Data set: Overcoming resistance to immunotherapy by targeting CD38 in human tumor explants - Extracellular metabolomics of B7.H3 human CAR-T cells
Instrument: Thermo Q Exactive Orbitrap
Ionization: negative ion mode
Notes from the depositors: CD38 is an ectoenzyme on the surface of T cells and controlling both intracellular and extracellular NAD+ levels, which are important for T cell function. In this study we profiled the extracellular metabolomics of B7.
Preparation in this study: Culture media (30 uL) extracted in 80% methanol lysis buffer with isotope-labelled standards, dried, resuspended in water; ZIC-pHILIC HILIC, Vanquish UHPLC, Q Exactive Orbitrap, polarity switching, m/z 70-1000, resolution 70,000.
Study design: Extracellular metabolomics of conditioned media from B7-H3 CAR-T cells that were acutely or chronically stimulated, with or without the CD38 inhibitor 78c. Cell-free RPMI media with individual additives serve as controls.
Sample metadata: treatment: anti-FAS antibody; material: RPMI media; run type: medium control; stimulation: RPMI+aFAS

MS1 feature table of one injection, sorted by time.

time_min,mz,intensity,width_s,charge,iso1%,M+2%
17.73,655.290,1.6e6,15,-,-,-
17.73,204.970,1.4e6,32,-,-,-
17.73,271.937,1.3e6,16,-,-,-
17.73,917.702,1.1e6,16,-,-,-
17.73,100.001,9.8e5,22,-,-,-
17.73,246.897,9.7e5,19,-,-,-
17.73,73.978,9.7e5,22,-,-,-
17.73,167.960,9.2e5,33,-,-,-
17.73,376.906,8.2e5,29,-,-,-
17.73,705.773,7.9e5,25,-,-,-
17.73,70.312,7.3e5,25,-,-,-
17.73,242.945,6.6e5,28,-,-,-
17.73,752.760,6.5e5,9,-,-,-
17.73,82.085,6.4e5,24,-,-,-
17.73,91.739,4.9e5,25,-,-,-
17.73,727.781,4.7e5,6,-,-,-
17.73,168.961,4.6e5,21,-,-,-
17.73,97.526,4.5e5,15,-,-,-
17.73,817.735,4.3e5,14,-,-,-
17.73,211.952,3.9e5,15,-,-,-
17.75,866.720,2.4e6,18,-,-,-
17.75,400.895,1.9e6,28,-,-,-
17.75,749.765,1.8e6,18,-,-,-
17.75,91.639,1.7e6,23,-,-,-
17.75,873.716,1.6e6,23,3,98,-
17.75,590.814,1.5e6,21,-,-,-
17.75,400.889,1.5e6,22,-,-,-
17.75,932.696,1.4e6,23,-,-,-
17.75,648.119,1.4e6,22,-,-,-
17.75,91.637,1.3e6,23,-,-,-
17.75,310.934,1.2e6,23,-,-,-
17.75,384.875,1.1e6,13,-,-,-
17.75,886.729,1.1e6,9,-,-,-
17.75,984.176,1.0e6,21,2,88,-
17.75,527.329,1.0e6,25,-,-,-
17.75,914.200,9.5e5,13,-,-,-
17.75,162.969,9.5e5,33,-,-,-
17.75,228.947,9.4e5,32,-,-,-
17.75,774.752,7.7e5,19,-,-,-
17.75,352.862,7.6e5,25,-,-,-
17.75,740.264,7.5e5,8,-,-,-
17.75,76.198,7.5e5,23,-,-,-
17.75,245.958,6.7e5,13,-,-,-
17.75,747.091,6.4e5,9,-,-,-
17.75,482.871,5.7e5,21,-,-,-
17.75,621.816,5.1e5,8,-,-,-
17.75,145.979,5.1e5,25,-,-,-
17.77,162.953,2.1e6,23,-,-,-
17.77,228.919,1.9e6,32,-,-,-
17.77,931.192,1.8e6,18,-,-,-
17.77,601.805,1.8e6,19,-,-,-
17.77,400.840,1.8e6,28,-,-,-
17.77,825.062,1.7e6,15,3,83,-
17.77,378.886,1.5e6,28,-,-,-
17.77,860.718,1.5e6,14,-,-,-
17.77,643.797,1.5e6,5,-,-,-
17.77,719.097,1.5e6,22,-,-,-
17.77,845.395,1.4e6,18,-,-,-
17.77,909.036,1.4e6,14,-,-,-
17.77,334.879,1.2e6,11,-,-,-
17.77,79.864,1.2e6,22,-,-,-
17.77,468.855,1.1e6,25,-,-,-
17.77,909.370,1.1e6,19,3,126,-
17.77,966.349,9.7e5,10,-,-,-
17.77,739.428,9.5e5,10,-,-,-
17.77,103.411,8.3e5,19,-,-,-
17.77,816.083,7.2e5,10,-,-,-
17.77,87.972,5.0e5,23,-,-,-
17.77,144.972,4.9e5,18,-,-,-
17.77,97.524,4.6e5,19,-,-,-
17.77,99.747,3.6e5,13,-,-,-
17.79,205.966,1.4e6,16,-,-,-
17.79,313.917,1.3e6,26,-,-,-
17.79,944.359,1.3e6,7,-,-,-
17.79,400.846,1.2e6,24,-,-,-
17.79,70.313,9.1e5,22,-,-,-
17.79,782.079,8.6e5,14,-,-,-
17.79,858.730,8.1e5,7,-,-,-
17.79,697.441,7.9e5,8,-,-,-
17.79,392.854,7.5e5,22,-,-,-
17.79,417.861,7.4e5,21,-,-,-
17.79,347.907,7.2e5,16,-,-,-
17.79,759.762,6.9e5,22,-,-,-
17.79,888.042,6.5e5,21,-,-,-
17.79,75.009,5.4e5,9,-,-,-
17.79,163.015,5.1e5,30,-,-,-
17.79,614.302,4.5e5,8,-,-,-
17.79,83.725,4.3e5,28,-,-,-
17.79,93.861,4.2e5,18,-,-,-
17.81,295.405,2.5e6,24,-,-,-
17.81,134.973,2.1e6,34,-,-,-
17.81,296.918,1.7e6,30,-,-,-
17.81,896.039,1.7e6,13,-,-,-
17.81,228.922,1.6e6,30,-,-,-
17.81,389.877,1.2e6,24,-,-,-
17.81,817.400,1.1e6,18,-,-,-
17.81,708.274,9.0e5,17,-,-,-
17.81,343.896,8.4e5,23,-,-,-
17.81,356.904,8.2e5,29,-,-,-
17.81,648.453,7.6e5,6,-,-,-
17.81,85.752,6.8e5,22,-,-,-
17.81,373.884,6.5e5,16,-,-,-
17.81,522.862,6.0e5,17,-,-,-
17.81,378.903,5.7e5,28,-,-,-
17.81,180.970,5.3e5,11,-,-,-
17.83,454.351,1.6e6,11,-,-,-
17.83,294.920,1.5e6,5,-,-,-
17.83,315.401,1.1e6,22,2,62,-
17.83,402.884,1.1e6,23,-,-,-
17.83,951.692,1.0e6,17,-,-,-
17.83,833.744,1.0e6,14,-,-,-
17.83,183.984,9.6e5,18,-,-,-
17.83,323.905,8.1e5,18,-,-,-
17.83,655.791,6.7e5,29,-,-,-
17.83,704.108,6.7e5,18,-,-,-
17.83,795.414,6.4e5,14,-,-,-
17.83,360.892,5.7e5,30,-,-,-
17.83,485.853,5.3e5,18,-,-,-
17.83,803.744,5.3e5,9,-,-,-
17.85,860.385,1.7e6,10,-,-,-
17.85,335.397,1.3e6,9,-,-,-
17.85,270.942,1.1e6,23,-,-,-
17.85,697.107,1.0e6,18,-,-,-
17.85,354.892,6.9e5,26,-,-,-
17.85,979.680,6.7e5,17,-,-,-
17.86,296.907,2.3e6,30,-,-,-
17.86,189.942,1.9e6,32,-,-,-
17.86,156.955,1.5e6,25,-,-,-
17.86,420.864,1.2e6,26,-,-,-
17.86,188.956,1.2e6,33,-,-,-
17.86,416.899,8.4e5,28,-,-,-
17.86,186.972,5.9e5,36,-,-,-
17.86,230.947,5.5e5,32,-,-,-
17.86,114.056,4.6e5,7,-,-,-
17.86,82.973,4.1e5,33,-,-,-
17.88,294.920,1.7e6,6,-,-,-
17.88,162.965,1.5e6,34,-,-,-
17.88,162.904,4.3e5,33,-,-,-
17.88,208.954,3.9e5,17,-,-,-
17.88,122.963,3.8e5,15,-,-,-
17.88,211.953,3.5e5,10,-,-,-
17.88,182.923,3.2e5,9,-,-,-
17.90,162.953,1.9e6,33,-,-,-
17.90,376.887,4.5e5,25,-,-,-
17.90,150.962,3.1e5,24,-,-,-
17.92,229.023,2.8e5,9,-,-,-
17.94,162.984,2.9e5,8,-,-,-
17.96,662.776,8.8e5,8,-,-,-
17.96,124.972,6.3e5,37,-,-,-
17.96,621.286,5.8e5,9,2,76,-
17.96,737.418,5.0e5,7,-,-,-
17.96,266.929,4.4e5,14,-,-,-
17.96,842.704,3.4e5,9,-,-,-
17.96,724.087,3.3e5,6,-,-,-
17.96,372.893,3.3e5,17,-,-,-
17.98,587.797,1.9e6,9,-,-,-
17.98,832.714,1.8e6,7,-,-,-
17.98,885.697,1.3e6,8,-,-,-
17.98,294.920,9.2e5,7,-,-,-
17.98,938.678,7.1e5,8,-,-,-
17.98,865.375,6.9e5,5,-,-,-
17.98,794.732,5.9e5,8,-,-,-
17.98,900.694,5.3e5,5,-,-,-
17.98,641.283,5.1e5,5,-,-,-
17.98,207.953,5.1e5,8,-,-,-
17.98,688.766,4.7e5,9,-,-,-
17.98,886.200,3.5e5,6,-,-,-
17.98,163.113,3.0e5,48,-,-,-
17.98,228.837,2.6e5,5,-,-,-
18.00,779.733,2.1e6,9,-,-,-
18.00,799.729,1.7e6,9,-,-,-
18.00,852.713,1.4e6,10,-,-,-
18.00,342.883,1.2e6,10,-,-,-
18.00,905.693,9.3e5,10,-,-,-
18.00,156.955,8.0e5,5,-,-,-
18.00,674.270,6.6e5,10,2,108,-
18.00,232.924,6.4e5,22,-,-,-
18.00,958.677,6.2e5,8,-,-,-
18.00,808.062,5.2e5,5,-,-,-
18.00,780.234,4.3e5,8,-,-,-
18.00,514.818,3.6e5,7,-,-,-
18.00,948.669,3.5e5,5,-,-,-
18.00,800.231,3.0e5,5,-,-,-
18.02,461.837,2.0e6,8,-,-,-
18.02,648.767,1.4e6,7,1,23,-
18.02,787.719,1.1e6,6,-,-,-
18.02,754.734,9.2e5,6,-,-,-
18.02,807.716,8.8e5,6,-,-,-
18.02,924.683,7.1e5,6,-,-,-
18.02,694.265,6.5e5,6,-,-,-
18.02,774.730,6.3e5,6,-,-,-
18.02,880.694,5.9e5,6,-,-,-
18.02,830.052,5.4e5,10,-,-,-
18.02,868.688,4.2e5,5,-,-,-
18.02,818.719,4.0e5,7,-,-,-
18.02,568.303,3.8e5,8,-,-,-
18.02,554.812,3.6e5,7,-,-,-
18.02,462.337,3.0e5,8,-,-,-
18.02,84.991,2.8e5,13,-,-,-
18.04,681.755,1.8e6,7,1,25,-
18.04,701.750,1.6e6,6,1,22,-
18.04,668.764,1.6e6,7,-,-,-
18.04,595.784,1.4e6,5,1,15,-
18.04,500.823,1.3e6,10,-,-,-
18.04,409.356,1.3e6,9,-,-,-
18.04,376.370,9.5e5,9,-,-,-
18.04,356.374,9.1e5,10,-,-,-
18.04,762.721,5.6e5,7,-,-,-
18.04,964.641,2.9e5,5,-,-,-
18.04,122.972,2.8e5,8,-,-,-
18.06,856.677,2.0e6,8,1,11,16
18.06,575.788,1.5e6,6,1,27,-
18.06,469.823,1.2e6,8,1,24,-
18.06,962.642,1.2e6,9,-,-,-
18.06,689.742,1.1e6,7,1,35,-
18.06,302.890,9.7e5,7,-,-,-
18.06,656.753,8.7e5,6,-,-,-
18.06,709.738,8.6e5,7,-,-,-
18.06,417.343,5.9e5,7,-,-,-
18.06,534.814,5.9e5,10,-,-,-
18.06,364.361,5.8e5,8,-,-,-
18.06,815.702,5.0e5,5,-,-,-
18.06,394.860,4.9e5,11,-,-,-
18.06,670.762,4.7e5,7,-,-,-
18.06,795.707,4.5e5,6,-,-,-
18.06,622.764,3.6e5,8,-,-,-
18.06,576.289,3.0e5,5,-,-,-
18.06,312.893,2.9e5,13,-,-,-
18.06,940.657,2.1e5,5,-,-,-
18.07,750.712,1.9e6,8,-,-,-
18.07,636.758,1.0e6,7,1,37,-
18.07,516.797,9.7e5,12,-,-,-
18.07,603.771,8.1e5,6,-,-,-
18.07,583.775,7.5e5,7,-,-,-
18.07,978.614,6.8e5,8,-,-,-
18.07,697.729,5.7e5,7,1,53,-
18.07,742.723,5.0e5,7,-,-,-
18.07,286.896,3.5e5,10,-,-,-
18.07,384.358,3.2e5,6,-,-,-
18.07,550.788,2.5e5,7,-,-,-
18.07,770.710,2.4e5,7,-,-,-
18.09,288.895,1.8e6,14,-,-,-
18.09,328.888,1.3e6,13,-,-,-
18.09,872.650,1.1e6,8,-,-,-
18.09,611.760,8.3e5,7,1,36,-
18.09,684.739,7.9e5,8,-,-,-
18.09,664.741,7.5e5,7,1,47,-
18.09,591.762,6.4e5,6,-,-,-
18.09,218.926,6.0e5,10,-,-,-
18.09,758.699,4.2e5,3,-,-,-
18.09,717.725,4.2e5,5,-,-,-
18.09,823.690,4.1e5,7,-,-,-
18.09,425.330,4.1e5,6,-,-,-
18.09,372.878,3.2e5,10,-,-,-
18.09,725.712,3.2e5,6,-,-,-
18.09,359.870,2.7e5,8,-,-,-
18.09,204.903,2.5e5,8,-,-,-
18.09,874.650,2.5e5,7,-,-,-
18.09,811.680,2.4e5,5,-,-,-
18.11,594.746,1.7e6,9,-,-,-
18.11,391.842,1.2e6,7,1,35,-
18.11,766.686,1.2e6,7,1,24,24
18.11,118.957,1.1e6,7,-,-,-
18.11,477.810,1.0e6,7,1,26,-
18.11,485.797,9.0e5,7,1,21,-
18.11,556.753,8.4e5,12,-,-,-
18.11,888.624,7.3e5,8,-,-,-
18.11,700.713,6.5e5,8,-,-,-
18.11,705.716,5.7e5,8,1,58,-
18.11,672.727,5.7e5,5,-,-,-
18.11,652.732,5.7e5,7,1,64,-
18.11,399.830,5.1e5,7,-,-,-
18.11,272.900,4.8e5,9,-,-,-
18.11,619.747,4.3e5,8,1,46,-
18.11,202.940,3.7e5,19,-,-,-
18.11,994.587,3.3e5,7,-,-,-
18.11,716.686,3.2e5,10,-,-,-
18.11,733.699,3.0e5,6,-,-,-
18.11,744.702,2.4e5,6,-,-,-
18.13,371.846,1.8e6,9,1,20,-
18.13,660.719,1.6e6,8,1,27,22
18.13,379.833,8.1e5,8,-,-,-
18.13,300.872,7.8e5,14,-,-,-
18.13,599.749,6.3e5,6,1,44,-
18.13,344.862,6.3e5,13,-,-,-
18.13,493.784,6.1e5,9,1,33,-
18.13,607.736,4.5e5,7,1,53,-
18.13,410.834,4.1e5,12,-,-,-
18.13,627.734,3.7e5,9,-,-,-
18.13,596.745,3.7e5,9,-,-,-
18.13,702.713,3.4e5,8,-,-,-
18.13,206.929,3.3e5,12,-,-,-
18.13,668.706,3.2e5,7,-,-,-
18.13,638.737,3.2e5,7,-,-,-
18.13,688.704,3.1e5,7,-,-,-
18.13,721.689,2.7e5,6,-,-,-
18.13,372.348,2.5e5,8,-,-,-
18.13,784.659,2.2e5,6,-,-,-
18.13,407.816,2.1e5,8,-,-,-
18.15,222.923,1.4e6,15,-,-,-
18.15,440.802,1.1e6,9,1,35,-
18.15,676.695,8.7e5,10,1,28,31
18.15,140.939,8.6e5,20,-,-,-
18.15,782.660,8.0e5,8,-,-,-
18.15,610.722,7.4e5,12,-,-,-
18.15,426.808,5.7e5,12,-,-,-
18.15,904.597,4.7e5,8,-,-,-
18.15,615.725,3.4e5,8,-,-,-
18.15,654.712,3.1e5,8,-,-,-
18.15,669.706,2.9e5,3,-,-,-
18.15,388.852,2.6e5,14,-,-,-
18.15,502.771,2.4e5,7,-,-,-
18.15,612.720,2.4e5,9,-,-,-
18.15,534.770,2.3e5,7,-,-,-
18.15,635.720,2.3e5,9,-,-,-
18.15,433.317,2.3e5,6,-,-,-
18.15,158.950,2.3e5,15,-,-,-
18.17,532.771,9.0e5,12,-,-,-
18.17,548.745,7.9e5,10,-,-,-
18.17,798.633,5.1e5,9,-,-,-
18.17,800.631,3.1e5,7,-,-,-
18.17,718.685,2.5e5,6,-,-,-
18.19,72.970,1.9e6,9,-,-,-
18.19,504.755,1.6e6,13,1,7,34
18.19,570.728,1.6e6,12,1,12,31
18.19,161.957,7.8e5,15,-,-,-
18.19,692.669,7.1e5,10,1,24,25
18.19,501.771,4.0e5,7,-,-,-
18.19,626.696,3.5e5,12,-,-,-
18.19,729.676,2.8e5,6,-,-,-
18.19,623.712,2.5e5,9,1,45,-
18.19,732.661,2.3e5,8,-,-,-
18.21,304.869,1.3e6,15,-,-,-
18.21,184.929,8.5e5,15,-,-,-
18.21,141.973,8.4e5,22,-,-,-
18.21,119.001,5.4e5,16,-,-,-
18.21,238.897,3.8e5,15,-,-,-
18.21,814.607,3.7e5,9,-,-,-
18.21,282.887,3.6e5,19,-,-,-
18.21,708.642,3.3e5,13,-,-,-
18.21,456.776,2.9e5,13,1,45,-
18.21,670.686,2.9e5,9,-,-,-
18.21,509.758,2.8e5,10,-,-,-
18.21,387.821,2.6e5,10,-,-,-
18.21,920.571,2.6e5,13,-,-,-
18.21,550.743,2.4e5,9,-,-,-
18.21,306.867,2.2e5,14,-,-,-
18.21,582.736,2.1e5,7,-,-,-
18.23,154.915,1.5e6,17,-,-,-
18.23,320.843,1.1e6,15,-,-,-
18.23,130.087,9.6e5,124,-,-,-
18.23,586.702,7.7e5,15,-,-,-
18.23,196.906,6.0e5,16,-,-,-
18.23,113.024,5.6e5,109,-,-,-
18.23,97.984,4.8e5,22,-,-,-
18.23,130.051,4.2e5,77,-,-,-
18.23,482.735,3.9e5,15,-,-,-
18.23,404.826,3.5e5,15,-,-,-
18.23,588.700,3.4e5,12,-,-,-
18.23,360.836,3.0e5,13,-,-,-
18.23,522.727,2.8e5,12,-,-,-
18.23,177.931,2.8e5,13,-,-,-
18.23,210.882,2.4e5,13,-,-,-
18.23,458.756,2.4e5,14,-,-,-
18.23,580.695,2.3e5,12,-,-,-
18.23,262.883,2.2e5,15,-,-,-
18.23,830.580,2.1e5,10,-,-,-
18.25,480.737,1.1e6,14,-,-,-
18.25,216.915,7.4e5,17,-,-,-
18.25,520.729,6.7e5,15,-,-,-
18.25,564.720,5.2e5,14,-,-,-
18.25,442.782,4.4e5,13,-,-,-
18.25,420.800,3.5e5,13,-,-,-
18.25,602.676,3.1e5,15,-,-,-
18.25,316.846,2.2e5,13,-,-,-
18.27,414.766,6.9e5,14,-,-,-
18.27,336.817,4.6e5,16,-,-,-
18.27,294.825,3.7e5,14,-,-,-
18.27,322.841,2.5e5,13,-,-,-
18.29,292.827,1.1e6,14,-,-,-
18.29,374.773,3.5e5,13,-,-,-
18.29,156.913,2.5e5,15,-,-,-
18.29,260.905,2.5e5,20,-,-,-
18.29,496.711,2.4e5,16,-,-,-
18.29,416.764,2.4e5,15,-,-,-
18.29,118.964,2.0e5,24,-,-,-
18.33,118.957,1.3e6,12,-,-,-
18.33,94.993,5.7e5,23,-,-,-
18.33,298.861,2.5e5,16,-,-,-
18.40,334.896,5.3e5,5,-,-,-
18.40,456.834,3.6e5,5,-,-,-
18.48,94.993,7.4e5,8,-,-,-
18.56,156.908,4.0e5,62,-,-,-
18.72,416.842,5.7e5,29,1,7,-
18.76,456.834,2.2e5,29,-,-,-
18.88,294.904,3.7e5,58,-,-,-
18.90,334.896,5.8e5,55,-,-,-
18.90,400.868,3.3e5,44,1,8,-
18.94,268.924,4.7e5,59,-,-,-
19.14,94.993,9.1e5,40,-,-,-
19.22,94.993,9.6e5,14,-,-,-
19.36,96.970,7.8e5,89,-,-,-
19.36,83.025,2.2e5,6,-,-,-
19.62,76.970,9.7e5,113,-,-,-
19.78,95.980,1.0e6,68,-,-,-
19.78,96.977,6.9e5,118,-,-,-
19.82,94.993,1.1e6,29,-,-,-
19.96,94.993,1.1e6,6,-,-,-
19.96,400.868,6.7e5,5,-,-,-
19.96,440.860,3.3e5,6,-,-,-
19.96,416.842,2.6e5,5,-,-,-
